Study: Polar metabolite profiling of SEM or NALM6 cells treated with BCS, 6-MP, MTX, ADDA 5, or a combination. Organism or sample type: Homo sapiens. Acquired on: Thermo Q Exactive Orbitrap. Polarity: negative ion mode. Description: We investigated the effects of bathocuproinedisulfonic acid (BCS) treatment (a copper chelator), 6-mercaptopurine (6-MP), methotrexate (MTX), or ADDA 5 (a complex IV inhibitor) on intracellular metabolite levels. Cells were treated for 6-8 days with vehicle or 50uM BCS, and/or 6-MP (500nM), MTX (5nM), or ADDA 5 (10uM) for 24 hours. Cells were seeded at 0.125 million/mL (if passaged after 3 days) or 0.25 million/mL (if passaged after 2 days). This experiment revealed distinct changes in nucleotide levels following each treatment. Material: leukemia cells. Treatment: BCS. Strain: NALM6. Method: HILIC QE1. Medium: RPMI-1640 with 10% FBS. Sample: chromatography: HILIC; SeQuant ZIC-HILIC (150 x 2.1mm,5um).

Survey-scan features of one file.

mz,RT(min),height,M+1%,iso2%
248.974,0.10,5.3e6,2,-
116.929,0.10,5.6e5,-,-
134.895,0.10,4.2e5,-,-
80.965,0.15,1.6e6,-,-
73.017,0.18,3.8e6,2,-
76.988,0.18,3.4e6,-,-
248.974,0.30,6.4e5,-,-
248.974,0.38,4.7e5,-,-
169.992,0.40,4.1e6,-,-
85.004,0.40,1.6e6,-,-
197.003,0.40,9.1e5,-,-
167.989,0.40,5.5e5,-,-
214.985,0.40,4.8e5,-,-
138.020,0.43,4.7e6,-,-
94.981,0.43,2.5e6,-,-
122.025,0.43,1.2e6,-,-
88.988,0.43,1.1e6,-,-
109.041,0.43,7.4e5,-,-
73.017,0.50,5.0e6,3,-
76.988,0.50,4.2e6,-,-
103.004,0.50,1.3e6,-,-
106.996,0.55,1.9e6,7,5
293.176,0.57,6.5e5,24,-
248.974,0.57,5.0e5,-,-
94.981,0.57,4.0e6,-,-
80.965,0.57,2.6e6,-,-
88.004,0.57,1.3e6,-,-
166.015,0.57,1.3e6,13,-
257.982,0.57,1.1e6,-,-
127.004,0.57,1.0e6,-,-
111.009,0.57,8.9e5,-,-
89.025,0.57,8.4e5,-,-
117.019,0.57,7.7e5,-,-
129.031,0.57,6.9e5,-,-
396.961,0.57,6.4e5,-,-
169.992,0.60,3.4e6,-,-
135.030,0.60,3.3e6,4,11
129.019,0.60,1.5e6,6,-
88.988,0.60,1.3e6,-,-
136.040,0.60,1.2e6,-,-
122.025,0.60,1.2e6,8,-
99.009,0.60,9.5e5,-,-
110.025,0.60,9.4e5,-,-
169.008,0.60,6.8e5,-,-
145.014,0.60,5.9e5,-,-
126.020,0.60,5.9e5,-,-
106.996,0.62,1.7e6,-,-
255.233,0.62,1.6e6,17,-
172.958,0.62,8.2e5,-,-
111.020,0.62,4.7e5,-,-
85.004,0.65,1.9e6,-,-
115.004,0.70,1.8e6,-,-
103.004,0.70,1.4e6,-,-
88.004,0.70,1.3e6,-,-
74.025,0.70,1.1e6,-,-
174.017,0.70,1.1e6,-,-
150.017,0.70,4.5e5,-,-
75.009,0.75,1.3e6,-,-
257.982,0.77,8.4e5,-,-
248.974,0.77,4.2e5,-,-
105.019,0.90,2.6e6,-,-
94.981,0.95,4.7e6,3,-
80.965,0.95,2.6e6,-,-
293.176,0.95,7.5e5,20,-
146.966,0.95,7.4e5,-,-
257.982,0.95,6.8e5,13,8
100.986,0.95,5.7e5,-,-
126.020,0.95,5.5e5,-,-
154.948,0.95,4.8e5,-,-
242.177,0.95,4.6e5,20,-
177.031,0.95,4.0e5,-,-
76.988,1.08,3.4e6,-,-
174.017,1.08,8.1e5,7,-
106.996,1.21,1.4e6,6,5
248.974,1.21,4.0e5,-,-
105.019,1.24,2.3e6,-,-
134.047,1.24,6.7e5,-,-
114.020,1.24,4.2e5,-,-
154.947,1.27,4.9e5,-,-
172.958,1.29,9.0e5,-,-
100.986,1.32,4.4e5,-,-
85.004,1.35,1.9e6,-,-
73.017,1.51,4.3e6,-,-
105.019,1.54,2.2e6,-,-
86.025,1.56,5.4e5,-,-
99.020,1.67,5.0e5,-,-
76.970,1.81,5.1e5,-,-
885.551,1.86,4.4e6,-,-
883.536,1.86,1.1e6,51,-
887.560,1.86,8.9e5,34,-
747.520,1.86,8.7e5,57,-
834.531,1.86,7.4e5,50,-
810.531,1.86,6.6e5,44,-
812.546,1.86,5.7e5,40,-
819.520,1.86,4.5e5,52,-
654.304,1.89,2.1e6,30,-
484.307,1.89,2.0e6,25,2
789.550,1.89,7.8e5,25,-
534.304,1.89,5.8e5,36,-
434.309,1.89,4.4e5,-,-
